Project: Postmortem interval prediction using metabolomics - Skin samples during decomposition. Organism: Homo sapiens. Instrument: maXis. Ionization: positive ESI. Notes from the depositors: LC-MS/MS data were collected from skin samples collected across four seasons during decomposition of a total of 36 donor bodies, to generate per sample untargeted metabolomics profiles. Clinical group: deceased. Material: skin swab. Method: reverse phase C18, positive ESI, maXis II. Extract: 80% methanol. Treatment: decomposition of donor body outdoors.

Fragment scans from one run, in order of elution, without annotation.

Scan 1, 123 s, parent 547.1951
BEGIN PEAKS
(233.078,12%)
(337.104,100%)
(338.105,21%)
END PEAKS

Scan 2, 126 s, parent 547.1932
BEGIN PEAKS
(233.077,15%)
(337.027,4%)
(337.104,100%)
(338.104,24%)
END PEAKS

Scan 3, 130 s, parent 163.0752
BEGIN PEAKS
(105.012,15%)
(105.031,43%)
(131.048,16%)
(145.108,11%)
(163.072,100%)
END PEAKS

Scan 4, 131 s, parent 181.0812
BEGIN PEAKS
(121.062,13%)
(125.061,14%)
(125.938,13%)
(181.082,100%)
END PEAKS

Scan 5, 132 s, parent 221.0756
BEGIN PEAKS
(105.031,10%)
(105.066,4%)
(127.070,6%)
(136.020,12%)
(142.114,4%)
(146.135,11%)
(147.043,9%)
(157.994,7%)
(162.975,14%)
(180.098,11%)
(217.013,8%)
(221.075,100%)
END PEAKS

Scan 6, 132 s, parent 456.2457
BEGIN PEAKS
(127.088,27%)
(140.068,7%)
(155.081,25%)
(209.080,6%)
(229.136,7%)
(237.081,7%)
(261.112,17%)
(283.157,7%)
(286.134,9%)
(302.152,7%)
(302.178,15%)
(303.177,10%)
(325.141,8%)
(327.124,7%)
(399.223,6%)
(420.157,9%)
(438.233,12%)
(456.245,100%)
END PEAKS

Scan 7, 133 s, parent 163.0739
BEGIN PEAKS
(105.032,21%)
(106.026,11%)
(120.002,2%)
(144.099,13%)
(163.073,100%)
END PEAKS

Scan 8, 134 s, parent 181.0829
BEGIN PEAKS
(95.080,27%)
(108.058,20%)
(141.956,25%)
(157.966,24%)
(159.973,16%)
(163.067,38%)
(177.940,6%)
(181.083,100%)
END PEAKS

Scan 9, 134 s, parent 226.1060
BEGIN PEAKS
(97.096,58%)
(99.046,45%)
(113.099,50%)
(139.075,50%)
(149.059,53%)
(152.018,52%)
(160.032,41%)
(167.068,100%)
(178.060,94%)
(189.991,41%)
(195.071,55%)
(207.069,55%)
(207.101,69%)
(208.057,52%)
(209.076,69%)
(209.120,47%)
(211.097,49%)
(212.073,43%)
END PEAKS

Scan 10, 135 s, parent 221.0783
BEGIN PEAKS
(86.096,7%)
(105.036,15%)
(129.088,9%)
(167.036,3%)
(178.118,7%)
(180.013,3%)
(187.066,12%)
(192.998,5%)
(195.066,4%)
(203.121,23%)
(204.144,6%)
(212.922,7%)
(221.081,100%)
END PEAKS

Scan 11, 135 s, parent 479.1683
BEGIN PEAKS
(133.049,18%)
(167.062,10%)
(170.058,10%)
(185.080,100%)
(194.053,15%)
(195.056,8%)
(197.080,45%)
(209.081,58%)
(221.080,12%)
(227.088,61%)
(233.078,9%)
(235.097,9%)
(262.068,8%)
(267.152,10%)
(281.100,51%)
(299.111,23%)
(311.103,18%)
(317.125,17%)
END PEAKS

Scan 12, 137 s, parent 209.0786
BEGIN PEAKS
(105.032,19%)
(135.067,11%)
(143.990,18%)
(149.061,68%)
(167.153,10%)
(179.066,15%)
(181.129,8%)
(187.024,10%)
(190.122,26%)
(191.073,10%)
(193.136,13%)
(194.057,12%)
(209.077,100%)
END PEAKS

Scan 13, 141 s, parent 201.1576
BEGIN PEAKS
(88.039,100%)
(97.020,57%)
(103.074,59%)
(111.048,76%)
(119.038,51%)
(127.083,100%)
(131.081,68%)
(139.098,74%)
(152.956,70%)
(155.099,92%)
(165.136,50%)
(166.129,51%)
(171.095,69%)
(172.076,63%)
(172.109,41%)
(182.065,100%)
(183.095,93%)
(185.107,78%)
END PEAKS

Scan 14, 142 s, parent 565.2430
BEGIN PEAKS
(116.071,11%)
(171.106,11%)
(184.120,8%)
(211.082,9%)
(246.146,8%)
(251.121,100%)
(252.125,11%)
(261.125,8%)
(263.115,7%)
(270.076,7%)
(285.075,8%)
(303.085,35%)
(304.081,7%)
(337.061,8%)
(337.107,33%)
(365.134,14%)
(366.129,11%)
(435.126,8%)
END PEAKS

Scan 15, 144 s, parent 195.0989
BEGIN PEAKS
(89.060,12%)
(107.031,11%)
(133.080,12%)
(154.046,15%)
(155.098,11%)
(173.114,10%)
(179.109,13%)
(195.099,100%)
END PEAKS

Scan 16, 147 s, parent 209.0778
BEGIN PEAKS
(105.031,100%)
(126.109,20%)
(133.069,24%)
(134.071,27%)
(142.975,27%)
(149.014,25%)
(149.054,68%)
(167.067,28%)
(172.131,27%)
(181.039,25%)
(181.125,45%)
(181.144,25%)
(182.115,19%)
(190.125,22%)
(191.151,27%)
(193.087,20%)
END PEAKS

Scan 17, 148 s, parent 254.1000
BEGIN PEAKS
(85.058,14%)
(105.035,20%)
(139.152,16%)
(153.111,14%)
(161.031,16%)
(163.078,21%)
(171.099,15%)
(171.127,17%)
(175.052,16%)
(177.094,16%)
(181.151,12%)
(199.080,19%)
(207.092,14%)
(209.973,13%)
(219.204,18%)
(241.127,13%)
(249.078,24%)
(254.099,100%)
END PEAKS

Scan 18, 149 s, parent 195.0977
BEGIN PEAKS
(105.032,5%)
(107.069,7%)
(108.034,6%)
(120.079,28%)
(121.077,9%)
(136.075,8%)
(148.021,7%)
(148.072,13%)
(154.098,9%)
(166.062,7%)
(166.087,12%)
(166.165,4%)
(166.189,4%)
(176.074,14%)
(179.114,6%)
(193.046,7%)
(195.100,100%)
END PEAKS

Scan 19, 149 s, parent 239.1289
BEGIN PEAKS
(105.032,31%)
(109.099,17%)
(111.030,18%)
(117.078,15%)
(120.081,14%)
(121.090,16%)
(121.103,20%)
(163.076,100%)
(164.083,29%)
(195.037,26%)
(205.044,14%)
(205.137,14%)
(219.834,15%)
(223.155,15%)
(231.053,13%)
(231.103,13%)
(234.115,13%)
(237.117,14%)
END PEAKS

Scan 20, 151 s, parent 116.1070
BEGIN PEAKS
(108.962,16%)
(116.107,100%)
END PEAKS

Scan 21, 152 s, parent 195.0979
BEGIN PEAKS
(105.072,72%)
(106.117,4%)
(120.080,14%)
(146.907,7%)
(148.038,10%)
(148.061,9%)
(148.077,19%)
(151.076,10%)
(169.063,14%)
(176.069,8%)
(177.052,12%)
(178.128,4%)
(195.101,100%)
END PEAKS

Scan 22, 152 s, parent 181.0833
BEGIN PEAKS
(140.939,7%)
(141.966,9%)
(159.970,8%)
(163.107,9%)
(177.987,5%)
(181.083,100%)
END PEAKS

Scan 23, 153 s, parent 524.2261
BEGIN PEAKS
(81.070,5%)
(154.118,6%)
(197.013,5%)
(197.127,6%)
(210.110,13%)
(233.078,7%)
(267.157,7%)
(276.107,6%)
(283.147,7%)
(325.150,7%)
(337.101,100%)
(338.107,19%)
(351.157,6%)
(360.079,6%)
(365.132,12%)
(402.178,6%)
(507.344,6%)
(507.506,14%)
END PEAKS

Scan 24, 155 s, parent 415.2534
BEGIN PEAKS
(85.031,19%)
(133.082,47%)
(159.073,16%)
(177.105,28%)
(199.146,17%)
(202.055,16%)
(219.122,17%)
(221.133,22%)
(223.049,19%)
(226.077,24%)
(233.081,19%)
(240.136,17%)
(256.095,17%)
(300.131,17%)
(388.256,21%)
(413.210,25%)
(413.249,40%)
(415.248,100%)
END PEAKS

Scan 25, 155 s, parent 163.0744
BEGIN PEAKS
(105.017,16%)
(105.037,31%)
(106.036,14%)
(138.983,14%)
(163.071,100%)
END PEAKS

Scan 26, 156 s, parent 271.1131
BEGIN PEAKS
(100.096,3%)
(107.051,5%)
(112.122,4%)
(123.119,5%)
(146.086,4%)
(159.083,4%)
(171.069,3%)
(179.037,4%)
(192.953,3%)
(203.068,3%)
(227.094,4%)
(229.220,7%)
(231.059,4%)
(237.120,4%)
(247.044,4%)
(253.105,4%)
(254.214,3%)
(271.111,100%)
END PEAKS

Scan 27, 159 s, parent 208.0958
BEGIN PEAKS
(102.094,12%)
(103.060,11%)
(120.020,10%)
(120.082,62%)
(121.081,20%)
(162.092,100%)
(163.095,35%)
(165.063,11%)
(166.047,11%)
(166.084,92%)
(167.079,12%)
(185.007,10%)
(189.057,15%)
(189.086,10%)
(190.088,25%)
(191.063,10%)
(191.109,13%)
(208.093,73%)
END PEAKS

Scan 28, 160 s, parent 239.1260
BEGIN PEAKS
(97.108,13%)
(105.036,19%)
(109.059,10%)
(127.068,9%)
(163.074,78%)
(163.111,19%)
(164.080,34%)
(180.142,8%)
(182.142,13%)
(193.004,11%)
(193.146,8%)
(194.147,11%)
(198.064,11%)
(212.131,10%)
(220.129,14%)
(222.159,14%)
(229.050,8%)
(239.124,100%)
END PEAKS

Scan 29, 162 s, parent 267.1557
BEGIN PEAKS
(109.100,5%)
(121.064,7%)
(127.130,5%)
(128.082,5%)
(131.081,6%)
(159.076,8%)
(184.061,5%)
(185.129,8%)
(187.087,5%)
(206.080,5%)
(221.113,12%)
(222.139,5%)
(249.049,6%)
(249.111,77%)
(249.141,9%)
(250.116,9%)
(262.091,7%)
(267.155,100%)
END PEAKS

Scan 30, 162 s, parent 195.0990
BEGIN PEAKS
(107.092,100%)
(116.068,70%)
(117.989,39%)
(133.075,78%)
(164.085,65%)
(167.070,16%)
(173.073,55%)
(177.146,36%)
END PEAKS

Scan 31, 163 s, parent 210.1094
BEGIN PEAKS
(105.034,9%)
(106.065,4%)
(107.087,3%)
(123.049,4%)
(149.061,72%)
(150.116,3%)
(151.111,3%)
(167.088,4%)
(175.117,3%)
(179.074,3%)
(193.118,4%)
(203.050,3%)
(210.110,100%)
END PEAKS

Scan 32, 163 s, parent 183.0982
BEGIN PEAKS
(95.088,5%)
(112.077,5%)
(130.955,3%)
(140.944,2%)
(141.954,3%)
(159.940,5%)
(159.969,18%)
(165.119,5%)
(180.214,2%)
(183.098,100%)
END PEAKS

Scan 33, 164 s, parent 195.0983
BEGIN PEAKS
(84.041,4%)
(98.983,7%)
(105.077,21%)
(110.094,18%)
(113.966,21%)
(116.006,17%)
(123.024,5%)
(135.041,22%)
(146.069,30%)
(148.067,14%)
(160.084,19%)
(173.093,25%)
(178.081,5%)
(180.135,20%)
(195.099,100%)
END PEAKS

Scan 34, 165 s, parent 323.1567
BEGIN PEAKS
(109.102,9%)
(119.053,10%)
(125.084,12%)
(164.073,92%)
(165.077,12%)
(182.015,9%)
(182.081,100%)
(183.053,8%)
(183.083,15%)
(189.077,8%)
(195.094,9%)
(211.073,10%)
(256.051,9%)
(277.177,10%)
(285.150,11%)
(321.137,9%)
(321.172,12%)
(321.238,12%)
END PEAKS

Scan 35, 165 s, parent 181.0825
BEGIN PEAKS
(91.052,9%)
(107.088,2%)
(125.060,11%)
(131.975,8%)
(164.060,5%)
(171.063,9%)
(181.081,100%)
END PEAKS

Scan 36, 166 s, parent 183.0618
BEGIN PEAKS
(97.065,5%)
(115.982,6%)
(121.078,2%)
(156.145,6%)
(158.917,7%)
(159.944,6%)
(159.976,5%)
(164.045,3%)
(165.075,1%)
(165.095,9%)
(166.094,14%)
(177.975,4%)
(183.063,100%)
END PEAKS

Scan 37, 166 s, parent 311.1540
BEGIN PEAKS
(114.071,20%)
(125.094,23%)
(157.114,19%)
(185.087,27%)
(230.120,19%)
(231.056,22%)
(231.140,20%)
(233.133,25%)
(252.106,19%)
(264.135,21%)
(275.126,37%)
(276.170,29%)
(286.698,22%)
(293.100,21%)
(293.144,100%)
(296.102,20%)
(309.125,29%)
(309.176,25%)
END PEAKS

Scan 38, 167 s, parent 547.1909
BEGIN PEAKS
(233.076,14%)
(337.103,100%)
(338.108,13%)
END PEAKS

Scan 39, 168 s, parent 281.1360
BEGIN PEAKS
(97.105,16%)
(129.053,7%)
(135.114,10%)
(139.088,10%)
(148.042,7%)
(162.129,8%)
(177.161,8%)
(181.168,7%)
(187.147,9%)
(204.051,7%)
(234.104,8%)
(247.086,8%)
(252.124,7%)
(261.147,11%)
(265.127,12%)
(267.024,8%)
(279.150,11%)
(281.136,100%)
END PEAKS

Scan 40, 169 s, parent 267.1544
BEGIN PEAKS
(91.053,5%)
(97.094,6%)
(153.089,7%)
(167.032,6%)
(173.044,4%)
(181.139,6%)
(187.074,6%)
(200.098,4%)
(204.086,5%)
(207.049,7%)
(222.110,4%)
(231.116,5%)
(248.168,5%)
(249.112,22%)
(265.075,5%)
(265.091,5%)
(265.143,7%)
(267.152,100%)
END PEAKS

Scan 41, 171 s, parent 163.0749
BEGIN PEAKS
(105.032,14%)
(163.073,100%)
END PEAKS

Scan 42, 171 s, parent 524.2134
BEGIN PEAKS
(136.068,7%)
(161.069,8%)
(181.046,9%)
(210.075,8%)
(219.106,11%)
(235.156,7%)
(241.097,8%)
(249.086,8%)
(263.088,10%)
(267.153,9%)
(283.158,10%)
(311.259,8%)
(337.042,14%)
(337.102,100%)
(338.106,21%)
(343.112,9%)
(365.114,12%)
(522.289,9%)
END PEAKS

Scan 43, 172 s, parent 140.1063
BEGIN PEAKS
(91.049,16%)
(95.046,17%)
(95.082,31%)
(122.088,8%)
(134.007,15%)
(140.109,100%)
END PEAKS

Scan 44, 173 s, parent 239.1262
BEGIN PEAKS
(105.020,16%)
(105.037,14%)
(117.061,17%)
(117.090,43%)
(121.068,20%)
(123.118,12%)
(140.108,16%)
(141.068,21%)
(163.074,100%)
(164.079,15%)
(177.118,13%)
(188.049,14%)
(208.028,17%)
(208.092,18%)
(220.120,14%)
(221.122,13%)
(222.104,15%)
(235.107,11%)
END PEAKS

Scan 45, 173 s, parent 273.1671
BEGIN PEAKS
(90.106,8%)
(105.034,6%)
(113.062,6%)
(118.038,7%)
(132.105,5%)
(137.048,6%)
(159.081,5%)
(170.157,6%)
(198.186,8%)
(199.135,5%)
(200.091,6%)
(213.127,6%)
(226.090,5%)
(226.125,5%)
(227.175,8%)
(250.005,9%)
(256.189,10%)
(273.169,100%)
END PEAKS

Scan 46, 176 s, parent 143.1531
BEGIN PEAKS
(101.098,15%)
(107.087,7%)
(125.099,8%)
(126.135,5%)
(139.018,7%)
(143.156,100%)
END PEAKS

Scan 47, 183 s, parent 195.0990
BEGIN PEAKS
(146.962,6%)
(151.115,3%)
(166.071,2%)
(166.122,6%)
(176.133,3%)
(176.147,6%)
(177.068,4%)
(177.097,5%)
(177.128,6%)
(179.111,5%)
(192.039,3%)
(195.098,100%)
END PEAKS

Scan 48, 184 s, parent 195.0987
BEGIN PEAKS
(95.083,2%)
(128.084,4%)
(150.088,6%)
(168.074,7%)
(168.099,4%)
(169.012,5%)
(195.096,100%)
END PEAKS

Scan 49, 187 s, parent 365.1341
BEGIN PEAKS
(120.077,2%)
(133.089,1%)
(167.072,1%)
(175.100,2%)
(184.101,1%)
(231.134,1%)
(234.089,1%)
(244.107,1%)
(246.160,1%)
(254.143,1%)
(263.084,2%)
(327.164,1%)
(328.199,1%)
(347.163,1%)
(349.206,2%)
(363.133,2%)
(363.174,2%)
(365.133,100%)
END PEAKS

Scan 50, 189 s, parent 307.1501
BEGIN PEAKS
(114.088,5%)
(149.102,4%)
(165.111,3%)
(166.081,4%)
(172.128,4%)
(176.926,4%)
(188.108,6%)
(194.083,3%)
(233.066,4%)
(242.013,4%)
(263.081,6%)
(270.155,3%)
(273.152,3%)
(288.201,7%)
(289.105,4%)
(291.167,5%)
(305.130,5%)
(307.147,100%)
END PEAKS

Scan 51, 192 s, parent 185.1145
BEGIN PEAKS
(86.098,19%)
(97.032,7%)
(99.046,5%)
(99.084,6%)
(105.036,10%)
(107.079,9%)
(149.096,8%)
(150.110,8%)
(156.087,6%)
(156.136,44%)
(157.139,6%)
(163.104,6%)
(167.059,5%)
(167.131,9%)
(167.146,8%)
(168.068,6%)
(170.060,5%)
(185.114,100%)
END PEAKS

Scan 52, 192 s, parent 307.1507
BEGIN PEAKS
(96.047,11%)
(138.057,13%)
(142.032,12%)
(177.081,10%)
(179.103,10%)
(189.110,13%)
(203.142,11%)
(216.104,11%)
(237.168,10%)
(245.035,12%)
(257.102,10%)
(261.171,10%)
(263.059,13%)
(265.019,10%)
(289.099,14%)
(290.144,14%)
(305.088,15%)
(307.151,100%)
END PEAKS

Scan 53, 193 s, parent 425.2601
BEGIN PEAKS
(137.039,12%)
(180.945,13%)
(180.980,17%)
(181.000,14%)
(182.133,15%)
(198.998,12%)
(215.960,11%)
(224.122,100%)
(225.143,25%)
(235.118,12%)
(265.036,13%)
(277.117,11%)
(351.126,14%)
(366.182,12%)
(416.682,11%)
(423.145,16%)
(423.188,40%)
(423.239,25%)
END PEAKS

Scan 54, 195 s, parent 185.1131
BEGIN PEAKS
(86.096,7%)
(99.046,6%)
(99.085,5%)
(109.060,5%)
(121.105,7%)
(125.058,8%)
(139.104,14%)
(141.091,7%)
(156.124,4%)
(162.000,5%)
(163.111,7%)
(165.999,8%)
(167.080,7%)
(167.106,5%)
(168.131,8%)
(172.959,5%)
(181.953,10%)
(185.113,100%)
END PEAKS

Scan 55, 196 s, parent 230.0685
BEGIN PEAKS
(105.033,100%)
(106.032,18%)
(149.059,55%)
(150.063,38%)
(160.990,15%)
(163.026,7%)
(179.001,18%)
(179.998,7%)
(181.028,10%)
(197.012,41%)
(207.054,10%)
(211.134,6%)
(212.100,57%)
(213.091,6%)
(215.022,48%)
(220.033,6%)
(225.063,11%)
(230.068,60%)
END PEAKS

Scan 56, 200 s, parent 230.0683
BEGIN PEAKS
(97.111,27%)
(104.076,22%)
(105.032,100%)
(106.039,44%)
(150.069,20%)
(167.108,80%)
(185.114,32%)
(185.177,25%)
(187.088,34%)
(193.158,21%)
(195.127,31%)
(207.048,22%)
(212.101,63%)
(212.201,26%)
(213.088,22%)
(213.116,25%)
(215.025,42%)
(226.094,28%)
END PEAKS

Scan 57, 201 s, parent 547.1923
BEGIN PEAKS
(233.077,13%)
(337.103,100%)
(338.107,19%)
END PEAKS

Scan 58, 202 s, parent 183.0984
BEGIN PEAKS
(97.970,22%)
(109.107,38%)
(124.082,5%)
(125.096,17%)
(137.092,20%)
(140.950,6%)
(141.954,4%)
(143.090,14%)
(155.108,20%)
(157.107,22%)
(159.971,25%)
(165.085,17%)
(166.096,17%)
(168.096,20%)
(176.938,15%)
(179.085,25%)
(183.098,100%)
END PEAKS

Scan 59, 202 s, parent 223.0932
BEGIN PEAKS
(105.035,15%)
(117.070,12%)
(158.867,7%)
(167.080,12%)
(174.981,11%)
(178.162,6%)
(192.080,16%)
(203.069,6%)
(204.106,12%)
(205.109,11%)
(223.093,100%)
END PEAKS

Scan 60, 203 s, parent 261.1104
BEGIN PEAKS
(99.042,36%)
(102.058,37%)
(120.079,33%)
(123.076,68%)
(132.100,31%)
(146.099,29%)
(160.075,39%)
(185.146,35%)
(190.128,29%)
(197.192,31%)
(200.158,29%)
(200.203,77%)
(201.191,29%)
(209.126,32%)
(220.137,33%)
(225.111,37%)
(242.206,100%)
(242.232,45%)
END PEAKS

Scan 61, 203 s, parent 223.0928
BEGIN PEAKS
(88.105,6%)
(105.029,7%)
(121.058,11%)
(122.067,5%)
(136.053,5%)
(138.088,7%)
(149.061,7%)
(149.090,5%)
(154.082,7%)
(163.101,8%)
(176.093,7%)
(178.101,7%)
(187.138,6%)
(197.004,8%)
(201.140,9%)
(207.146,7%)
(217.020,7%)
(223.091,100%)
END PEAKS

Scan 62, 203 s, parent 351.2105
BEGIN PEAKS
(107.077,14%)
(137.101,12%)
(142.071,12%)
(166.087,12%)
(186.094,12%)
(206.155,11%)
(233.067,11%)
(234.040,13%)
(235.101,13%)
(249.100,12%)
(271.165,14%)
(288.162,11%)
(293.139,20%)
(299.094,13%)
(333.121,13%)
(349.162,63%)
(349.194,35%)
(351.211,100%)
END PEAKS

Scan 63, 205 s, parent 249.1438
BEGIN PEAKS
(105.037,13%)
(121.086,15%)
(129.056,7%)
(141.089,14%)
(152.061,10%)
(156.141,12%)
(185.101,10%)
(204.139,9%)
(207.092,10%)
(209.069,11%)
(225.054,14%)
(227.064,8%)
(229.815,12%)
(231.161,10%)
(233.125,15%)
(233.150,12%)
(237.039,10%)
(249.142,100%)
END PEAKS

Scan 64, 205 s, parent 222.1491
BEGIN PEAKS
(124.057,97%)
(138.080,82%)
(142.025,98%)
(150.099,55%)
(152.077,86%)
(159.120,77%)
(163.026,100%)
(164.073,72%)
(164.104,83%)
(180.105,55%)
(195.129,78%)
(205.126,31%)
(206.058,58%)
(218.051,43%)
END PEAKS

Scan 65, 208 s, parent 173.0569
BEGIN PEAKS
(95.064,7%)
(100.040,8%)
(105.031,9%)
(108.089,6%)
(113.094,10%)
(116.108,8%)
(137.098,10%)
(139.055,6%)
(150.003,14%)
(158.901,4%)
(173.059,100%)
END PEAKS

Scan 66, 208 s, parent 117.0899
BEGIN PEAKS
(89.059,10%)
(117.092,100%)
END PEAKS

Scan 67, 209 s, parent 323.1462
BEGIN PEAKS
(105.072,11%)
(128.078,7%)
(179.090,10%)
(189.035,10%)
(207.134,7%)
(209.110,6%)
(211.144,9%)
(276.211,7%)
(279.137,10%)
(283.268,10%)
(290.190,9%)
(303.179,13%)
(305.187,7%)
(306.202,18%)
(308.070,8%)
(321.152,12%)
(321.182,21%)
(323.145,100%)
END PEAKS

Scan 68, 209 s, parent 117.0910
BEGIN PEAKS
(116.104,27%)
(117.090,100%)
END PEAKS

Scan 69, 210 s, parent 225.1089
BEGIN PEAKS
(81.038,43%)
(91.058,69%)
(93.071,42%)
(99.011,100%)
(99.040,55%)
(105.011,50%)
(105.030,53%)
(121.029,65%)
(125.090,44%)
(128.052,60%)
(151.116,73%)
(156.080,45%)
(163.079,43%)
(189.171,58%)
(191.122,58%)
(207.102,43%)
(209.106,46%)
(209.156,60%)
END PEAKS

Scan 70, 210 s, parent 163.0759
BEGIN PEAKS
(89.058,18%)
(105.038,16%)
(121.106,8%)
(122.058,14%)
(156.973,8%)
(163.078,100%)
END PEAKS

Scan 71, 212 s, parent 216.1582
BEGIN PEAKS
(86.076,29%)
(86.092,13%)
(105.034,17%)
(109.107,17%)
(114.091,11%)
(120.083,22%)
(132.102,32%)
(157.149,10%)
(170.133,24%)
(170.157,51%)
(181.079,13%)
(196.984,11%)
(197.017,18%)
(197.097,28%)
(198.145,17%)
(216.157,100%)
END PEAKS

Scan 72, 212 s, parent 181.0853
BEGIN PEAKS
(76.960,18%)
(89.108,29%)
(105.037,92%)
(109.083,20%)
(123.046,67%)
(123.079,34%)
(124.049,24%)
(141.940,23%)
(145.019,20%)
(159.971,48%)
(163.071,12%)
(181.083,100%)
END PEAKS

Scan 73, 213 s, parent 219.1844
BEGIN PEAKS
(105.032,9%)
(105.070,4%)
(107.053,4%)
(125.081,4%)
(161.085,3%)
(164.059,2%)
(168.090,5%)
(177.070,4%)
(178.989,3%)
(197.011,3%)
(215.032,3%)
(219.184,100%)
END PEAKS

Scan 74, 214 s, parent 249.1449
BEGIN PEAKS
(107.057,64%)
(118.063,37%)
(120.077,36%)
(130.996,35%)
(134.101,40%)
(144.088,50%)
(162.077,48%)
(167.100,30%)
(181.013,51%)
(189.075,31%)
(204.132,59%)
(209.123,34%)
(215.026,47%)
(230.159,100%)
(232.110,39%)
(247.077,41%)
END PEAKS
